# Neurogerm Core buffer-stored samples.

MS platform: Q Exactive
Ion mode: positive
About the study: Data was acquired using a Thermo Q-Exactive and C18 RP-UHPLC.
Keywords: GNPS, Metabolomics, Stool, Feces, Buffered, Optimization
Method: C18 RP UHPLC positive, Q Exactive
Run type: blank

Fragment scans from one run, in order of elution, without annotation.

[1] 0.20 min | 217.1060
194.9435  10000,
217.1049  6509,
155.0702  1561,
176.9711  1285,
173.0810  1204,
80.9480  745,
111.0442  712,
193.9476  660,
212.9541  577,
101.0596  328,
67.0594  285

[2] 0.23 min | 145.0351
84.9598  10000,
122.0192  8486,
102.9702  2460,
120.9808  1282,
59.9409  763,
97.0076  607,
121.9660  589,
117.9697  508,
132.9567  440,
100.9672  402,
118.9674  379,
99.0441  370,
116.9616  362,
56.9653  349,
72.0810  348,
134.9723  317,
133.9647  311,
118.9775  275

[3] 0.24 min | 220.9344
90.9766  10000,
193.1584  1006,
57.0703  403,
174.9849  371,
111.0803  367,
161.0960  328,
133.1020  323,
153.0906  285,
121.0650  273,
118.9205  263,
186.0762  254,
207.7774  244,
196.9380  237,
130.1248  235,
69.0277  209

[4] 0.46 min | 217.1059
194.9435  10000,
217.1049  7153,
155.0702  2422,
173.0814  1355,
80.9479  1233,
111.0442  1232,
193.9474  618,
128.9508  525,
176.1050  523,
212.9548  497,
176.9729  433,
90.9763  378,
83.0494  336,
209.7514  325,
123.0239  323,
145.8844  301,
102.8897  294,
176.9321  288

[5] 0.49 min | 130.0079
87.0041  10000,
113.9637  3584,
97.0076  2703,
96.0093  1366,
88.9526  747,
120.0234  662,
125.9610  653,
77.9989  577,
84.0445  473,
107.9503  385,
86.0063  383,
111.9683  350,
88.1120  344,
71.9296  326,
78.9971  274,
89.9400  249,
84.0807  212,
72.9373  211

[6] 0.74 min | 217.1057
194.9435  10000,
217.1049  7983,
155.0698  1705,
173.0802  1583,
80.9478  1489,
193.9467  1241,
212.9532  764,
111.0440  659,
176.9333  439,
129.0547  416,
176.9717  397,
102.0560  303,
126.9348  295

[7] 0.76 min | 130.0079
87.0041  10000,
113.9637  3616,
97.0076  3411,
96.0092  1411,
125.9609  938,
88.9526  895,
120.0237  775,
107.9504  613,
86.0064  573,
77.9988  445,
71.9296  424,
84.0444  423,
78.9973  360,
84.0808  342,
88.1119  338,
89.9397  305,
70.9421  265,
72.9373  254

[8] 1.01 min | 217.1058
194.9435  10000,
217.1052  6426,
173.0806  1490,
80.9478  1327,
193.9473  1265,
155.0701  1136,
176.1047  664,
111.0443  660,
176.9719  569,
212.9535  450,
176.9320  424,
129.0547  416,
148.9966  310,
83.0858  286,
125.9477  275,
80.9606  274,
62.9293  274,
56.9117  234

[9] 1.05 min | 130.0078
87.0041  10000,
113.9636  3542,
97.0076  3479,
96.0092  1685,
125.9608  1072,
88.9525  1020,
120.0237  892,
107.9504  629,
77.9989  607,
88.1120  496,
86.0063  482,
84.0445  475,
89.9397  385,
78.9971  350,
84.0809  338,
71.9296  331,
106.9630  312,
111.9683  289

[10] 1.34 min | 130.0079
87.0042  10000,
97.0077  3784,
113.9638  3730,
96.0093  1779,
125.9611  1030,
120.0237  983,
88.9526  869,
107.9504  687,
77.9988  589,
86.0065  549,
84.0445  483,
71.9296  437,
88.1122  437,
78.9971  401,
84.0809  343,
89.9398  303,
111.9684  298,
72.9375  275

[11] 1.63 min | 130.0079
87.0041  10000,
97.0076  3826,
113.9637  3723,
96.0092  1453,
120.0237  1038,
125.9609  1002,
88.9526  943,
107.9504  638,
84.0444  589,
77.9988  541,
88.1121  408,
86.0064  407,
84.0808  359,
78.9971  357,
71.9295  350,
89.9396  329,
111.9681  328,
74.0239  213

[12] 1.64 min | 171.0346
150.0142  10000,
122.0192  5112,
149.9405  3604,
148.9771  3340,
130.9664  1470,
132.0033  1346,
131.9296  1234,
90.9033  1203,
99.0033  846,
125.9605  822,
149.9604  816,
107.9503  785,
109.1010  607,
154.1228  606,
84.9598  582,
89.9398  477,
167.9511  240

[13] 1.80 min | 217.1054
194.9435  10000,
217.1053  7036,
193.9471  1528,
173.0811  1315,
155.0704  1172,
80.9480  994,
212.9544  490,
111.0440  485,
176.9326  476,
176.9721  389,
101.0596  349,
176.1044  334,
129.0547  322,
123.0233  242

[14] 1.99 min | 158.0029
125.0025  10000,
97.0076  3696,
106.9919  3594,
128.9507  2834,
55.9349  2374,
146.9613  2159,
135.9453  1294,
153.9559  1056,
125.9609  695,
90.9477  611,
114.9715  525,
78.9972  516,
88.9685  506,
107.9505  424,
72.9374  419,
111.9684  272

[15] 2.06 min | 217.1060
194.9435  10000,
217.1052  9976,
155.0696  2449,
80.9480  1968,
173.0809  1697,
176.1045  734,
111.0439  640,
212.9529  437,
176.9719  406,
83.0493  400,
129.0546  385,
85.9489  351,
193.9487  349,
88.0391  331,
172.8641  326,
78.9134  283,
70.0752  280

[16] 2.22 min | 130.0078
87.0041  10000,
113.9637  3860,
97.0076  2063,
96.0092  1599,
120.0236  566,
125.9609  511,
77.9988  501,
88.9526  475,
86.0065  399,
107.9508  318,
88.1121  295,
84.0445  274,
78.9972  241,
111.9680  237,
84.0810  229

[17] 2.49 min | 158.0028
125.0025  10000,
97.0076  3708,
106.9919  3311,
128.9507  2396,
55.9349  2168,
146.9613  1940,
135.9454  1024,
153.9559  927,
125.9610  782,
78.9972  649,
88.9685  490,
90.9476  414,
114.9714  360,
107.9504  335,
72.9373  291

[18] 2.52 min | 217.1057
217.1052  10000,
194.9437  5137,
173.0810  3071,
80.9479  2450,
155.0707  2357,
111.0442  793,
176.9730  624,
176.1051  610,
128.9504  558,
101.0597  527,
90.9771  443,
118.0434  340,
110.0082  306,
85.9836  276

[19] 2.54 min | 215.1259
215.1255  10000,
151.9372  1401,
192.9484  675,
176.9387  562,
187.1228  552,
95.0857  529,
84.9598  485,
74.0969  386

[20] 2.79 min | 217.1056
217.1048  10000,
194.9429  3179,
80.9481  3132,
173.0809  1915,
176.1041  1619,
155.0704  1571,
176.9715  1316,
111.0438  1232,
194.9816  1216,
129.0545  567,
90.9765  553,
146.9613  400,
83.0491  337,
73.9420  299,
128.9508  285

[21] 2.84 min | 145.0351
122.0192  10000,
84.9597  5112,
102.9702  1393,
121.9662  852,
81.0144  844,
97.0075  776,
120.9808  719,
90.0196  663,
72.0809  232

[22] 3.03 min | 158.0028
125.0025  10000,
106.9919  3850,
97.0076  3704,
128.9507  2163,
55.9349  2003,
146.9613  1582,
135.9453  948,
153.9559  877,
125.9608  507,
78.9972  477,
107.9506  427,
90.9474  373,
114.9716  366,
56.9651  357,
88.9683  333,
72.9374  290,
90.9765  241,
73.9452  206

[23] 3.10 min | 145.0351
122.0192  10000,
84.9598  4160,
102.9702  1202,
121.9661  998,
81.0144  944,
97.0076  673,
90.0196  584,
120.9809  541,
72.0811  210

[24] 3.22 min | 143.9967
79.0180  10000,
84.9598  7188,
88.0232  7002,
122.0192  4460,
102.9702  1862,
56.9652  1448,
120.0235  1335,
120.9808  1135,
70.0128  1041,
97.0076  570,
121.9661  528,
97.0283  421,
81.0146  262,
90.0197  226

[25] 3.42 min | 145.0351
122.0192  10000,
84.9597  3784,
121.9661  1117,
102.9701  1094,
81.0144  964,
90.0196  833,
120.9808  681,
97.0076  571,
60.0448  411,
145.0355  205

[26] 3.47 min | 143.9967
79.0180  10000,
88.0231  6968,
84.9597  5840,
122.0192  3489,
102.9702  1514,
56.9652  1197,
120.0235  1042,
70.0128  978,
120.9808  745,
121.9661  572,
97.0075  459,
97.0284  385,
81.0144  331,
60.0448  321,
80.0161  313,
90.0195  276

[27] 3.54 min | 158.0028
125.0025  10000,
97.0076  3806,
106.9919  3398,
128.9506  2294,
55.9349  2043,
146.9613  1796,
135.9452  975,
153.9562  892,
90.9767  546,
125.9609  540,
56.9652  514,
78.9971  508,
90.9477  455,
114.9713  439,
88.9684  418,
107.9504  413,
72.9375  301,
148.0183  226

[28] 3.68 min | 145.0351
122.0192  10000,
84.9597  3589,
121.9661  1259,
81.0144  1226,
90.0195  1068,
102.9702  980,
97.0075  584,
120.9808  512,
145.0346  225

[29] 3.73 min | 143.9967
79.0180  10000,
88.0231  7427,
84.9597  3887,
122.0192  2761,
56.9652  1310,
70.0128  1143,
102.9702  944,
120.0235  745,
120.9808  551,
121.9661  454,
97.0285  348,
97.0075  289,
80.0161  271,
81.0144  267,
90.0196  256

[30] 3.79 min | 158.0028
125.0025  10000,
106.9919  3784,
97.0076  3596,
128.9507  2251,
55.9349  1981,
146.9613  1649,
135.9453  1022,
153.9557  982,
90.9767  776,
125.9610  595,
78.9971  538,
56.9652  532,
88.9682  490,
90.9478  432,
114.9715  371,
102.0912  299,
107.9503  293,
72.9373  266

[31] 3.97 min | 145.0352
122.0192  10000,
84.9598  3396,
121.9662  1721,
81.0144  1685,
90.0196  1094,
102.9702  788,
97.0077  698,
120.9809  513,
145.0350  308,
80.0161  271,
89.0212  231,
103.9556  211,
62.9293  204

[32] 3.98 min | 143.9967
79.0180  10000,
88.0232  6733,
84.9598  3062,
122.0192  2377,
56.9652  1200,
70.0128  1128,
102.9703  807,
120.0236  554,
121.9662  522,
120.9809  395,
97.0284  307,
81.0143  307,
97.0077  255,
90.0196  251

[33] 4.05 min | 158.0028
125.0025  10000,
97.0076  3633,
106.9919  3535,
128.9508  2183,
55.9349  1847,
146.9614  1764,
135.9453  1177,
90.9766  962,
153.9560  832,
125.9610  651,
56.9652  611,
78.9972  526,
90.9481  479,
60.0450  464,
102.0913  423,
107.9505  394,
88.9684  366,
72.9373  296

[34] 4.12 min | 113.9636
71.0293  10000,
80.0345  2832,
72.9373  1826,
90.9477  948,
96.0807  934,
91.0009  557,
100.0241  456,
113.9640  305,
62.0240  279,
69.0701  242,
79.0544  241,
108.9583  231

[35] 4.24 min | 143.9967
79.0180  10000,
88.0231  6636,
84.9597  2505,
122.0191  1987,
70.0128  1127,
56.9652  1105,
102.9702  660,
121.9661  562,
120.0236  412,
120.9808  318,
81.0144  286,
97.0284  250,
97.0076  229,
90.0194  216

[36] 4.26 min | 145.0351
122.0192  10000,
84.9597  3140,
121.9661  2117,
90.0196  1837,
81.0144  1685,
102.9702  798,
97.0076  793,
120.9809  420,
89.0213  261,
145.0350  258,
72.0092  240,
79.0179  231,
100.1118  231,
80.0160  217,
60.9581  202

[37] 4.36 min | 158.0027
125.0025  10000,
97.0076  3992,
106.9919  3572,
55.9349  2556,
128.9506  2244,
146.9612  2235,
90.9766  1534,
153.9559  1220,
135.9452  1213,
102.0913  1172,
125.9609  837,
56.9651  792,
78.9971  612,
90.9475  511,
88.9683  432,
72.9373  403,
107.9506  387,
74.9311  229

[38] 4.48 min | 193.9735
135.0440  10000,
58.0656  2961,
170.9728  668,
138.0661  486,
142.9783  390,
107.0489  364,
154.1227  343,
59.0496  299

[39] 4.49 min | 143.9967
79.0180  10000,
88.0231  7139,
84.9597  2031,
122.0192  1783,
56.9652  1129,
70.0128  1086,
121.9661  577,
102.9702  536,
97.0283  371,
81.0145  337,
120.0236  266,
120.9808  255,
80.0161  224

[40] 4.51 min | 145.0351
122.0192  10000,
84.9597  2922,
121.9661  2452,
81.0144  2185,
90.0196  1448,
102.9703  908,
97.0076  627,
120.9811  325,
80.0160  323,
100.1120  318,
62.9294  314,
89.0211  257,
79.0179  205,
145.0354  204,
103.9553  202,
72.0092  202

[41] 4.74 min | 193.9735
135.0439  10000,
58.0656  3478,
170.9725  794,
107.0491  458,
138.0660  450,
149.0598  202

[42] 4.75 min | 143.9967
79.0180  10000,
88.0231  6929,
84.9597  1437,
122.0191  1401,
56.9652  1382,
70.0128  1162,
121.9661  583,
102.9701  351,
97.0283  337,
81.0144  332,
90.0196  227

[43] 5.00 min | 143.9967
79.0180  10000,
88.0232  6270,
84.9598  1301,
70.0128  1208,
56.9652  1198,
122.0191  1129,
121.9661  644,
97.0283  333,
102.9702  319,
81.0144  310,
90.0195  235

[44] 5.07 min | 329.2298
329.2293  10000,
90.9768  1997,
220.9344  1104,
98.9842  411,
123.9747  255

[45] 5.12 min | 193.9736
135.0439  10000,
58.0656  3171,
170.9728  571,
138.0660  541,
142.9783  435,
107.0491  426,
111.9683  415

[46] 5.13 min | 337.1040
337.1042  10000,
80.9479  3926,
205.0385  542,
206.0582  526

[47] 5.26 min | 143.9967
79.0180  10000,
88.0232  6558,
70.0128  1230,
56.9652  1120,
84.9597  1040,
122.0192  828,
121.9661  723,
97.0284  310,
81.0144  258,
102.9702  258,
90.0195  208

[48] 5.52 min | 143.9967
79.0180  10000,
88.0231  6343,
70.0128  1194,
56.9652  1169,
84.9597  794,
121.9661  768,
122.0192  641,
97.0283  317,
81.0144  280,
80.0160  202

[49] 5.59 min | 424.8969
90.9766  10000,
220.9347  5283,
288.9219  3345,
243.0891  455,
65.0525  377

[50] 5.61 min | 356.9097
90.9767  10000,
220.9347  5054,
288.9212  1703,
332.3424  428,
240.7499  323,
68.9477  236,
56.0807  234

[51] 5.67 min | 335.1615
335.1611  10000,
90.9769  1025,
141.8221  486,
80.9479  466,
237.8231  456

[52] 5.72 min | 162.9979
139.9821  10000,
116.9660  3914,
105.0335  3396,
100.0244  2981,
140.0296  1801,
80.9451  1559,
113.9636  630,
140.9819  566,
138.9858  458,
118.0350  442,
67.0139  301,
64.9406  300,
57.0706  295

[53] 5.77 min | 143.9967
79.0180  10000,
88.0231  6577,
56.9652  1304,
70.0128  1102,
121.9661  1005,
84.9597  768,
122.0191  600,
97.0284  350,
81.0143  259,
90.0195  233,
80.0160  209

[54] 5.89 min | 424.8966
90.9767  10000,
220.9348  6562,
288.9208  3130,
80.9478  751,
86.9349  502,
59.0499  424,
103.9721  378

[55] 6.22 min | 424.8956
90.9766  10000,
220.9342  7554,
288.9210  3992,
80.9482  723,
103.9685  486,
305.2565  464,
57.9018  403

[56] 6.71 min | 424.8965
90.9766  10000,
220.9345  7319,
288.9226  3330,
98.9002  461,
80.9481  436,
336.9671  402,
286.8391  396,
239.1864  377,
80.0160  341

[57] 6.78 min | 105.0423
64.0161  10000,
60.9581  7104,
81.0143  2942,
58.0656  2800,
90.0197  1742,
105.0447  901,
95.0489  812,
64.9549  524,
90.9276  445,
62.8856  419,
62.9297  407

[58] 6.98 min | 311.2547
311.2542  10000,
90.9766  2615,
107.9667  2549,
158.9642  770,
270.3158  764,
190.7882  734,
111.8543  571,
56.9454  520

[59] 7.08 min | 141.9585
79.0180  10000,
88.0232  7334,
70.0128  1259,
56.9652  825,
113.9637  695,
97.0283  467,
131.9743  351,
72.9374  313,
118.9674  225

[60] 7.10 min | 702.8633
226.9517  10000,
158.9640  6172,
90.9766  5137,
362.9261  1827,
641.8986  443,
357.6600  404,
698.6404  400,
59.0137  283

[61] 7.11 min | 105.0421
64.0161  10000,
60.9580  2600,
105.0446  2200,
58.0655  1866,
81.0144  1345,
90.0196  632,
95.0491  555,
81.0484  356

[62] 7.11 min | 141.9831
79.0180  10000,
88.0232  7339,
70.0128  1095,
56.9652  807,
113.9637  577,
97.0283  370,
131.9742  314,
118.9673  257,
72.9373  250

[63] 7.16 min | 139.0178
56.9652  10000,
74.0966  3743,
113.9637  3491,
116.9718  2563,
131.9742  1650,
72.9374  1423,
98.9842  1304,
121.0405  1055,
97.9914  794,
111.0568  740,
116.0020  667,
90.9476  510,
55.9349  284,
128.9512  261,
56.9427  260,
57.9352  241,
114.0889  204

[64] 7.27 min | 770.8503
226.9515  10000,
158.9642  5020,
90.9765  4688,
362.9271  923,
226.9723  704,
677.1399  600,
301.1387  532,
430.9152  532,
320.9434  517,
306.2430  511,
303.3025  500,
365.0015  483,
83.9870  446

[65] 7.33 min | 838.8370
226.9513  10000,
158.9639  5332,
90.9766  4246,
430.9129  947,
362.9265  735,
658.2990  565,
425.5007  530,
257.1047  528,
62.9624  435,
55.9824  397

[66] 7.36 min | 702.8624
226.9513  10000,
158.9642  4690,
90.9766  4158,
362.9259  1285,
294.9360  428,
89.0599  310,
235.9801  228,
97.0438  212

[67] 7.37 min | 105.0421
64.0161  10000,
58.0656  1877,
95.0490  906,
60.9580  849,
105.0448  805,
62.9295  403,
64.0850  341,
56.9920  335,
78.0455  324,
60.9157  297

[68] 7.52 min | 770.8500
226.9517  10000,
158.9640  6304,
90.9765  5112,
362.9271  2410,
294.9393  465,
685.2463  378,
311.8391  356,
456.2657  343,
393.8582  340,
72.9715  331,
141.8208  296,
53.9291  267

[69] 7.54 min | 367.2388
367.2401  10000,
57.0703  6128,
116.0526  1555,
90.9765  1306,
172.1147  1246,
303.9250  718,
280.9718  660,
111.9884  659,
106.8723  631,
153.0267  618

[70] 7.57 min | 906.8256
226.9515  10000,
158.9642  4717,
90.9766  3997,
362.9235  662,
263.8262  620,
422.7827  598,
400.9446  572,
393.7996  519,
353.8214  499,
217.8580  493

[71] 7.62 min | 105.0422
64.0161  10000,
105.0447  1249,
58.0656  1155,
60.9582  471,
95.0490  435,
90.0197  352,
81.0152  255,
59.9795  208

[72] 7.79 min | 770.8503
226.9515  10000,
158.9640  5635,
90.9766  4646,
362.9265  1288,
430.9130  765,
738.2139  318,
459.2510  270,
218.1043  225,
345.9364  216,
579.9537  215,
504.1606  213,
365.3973  209

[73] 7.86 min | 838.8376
226.9516  10000,
158.9640  5439,
90.9766  4177,
362.9254  1406,
834.2958  358,
466.2617  279,
118.0973  246,
54.0024  208

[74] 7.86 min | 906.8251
226.9513  10000,
158.9642  6177,
90.9765  5605,
362.9260  2988,
332.8453  479,
117.0437  449
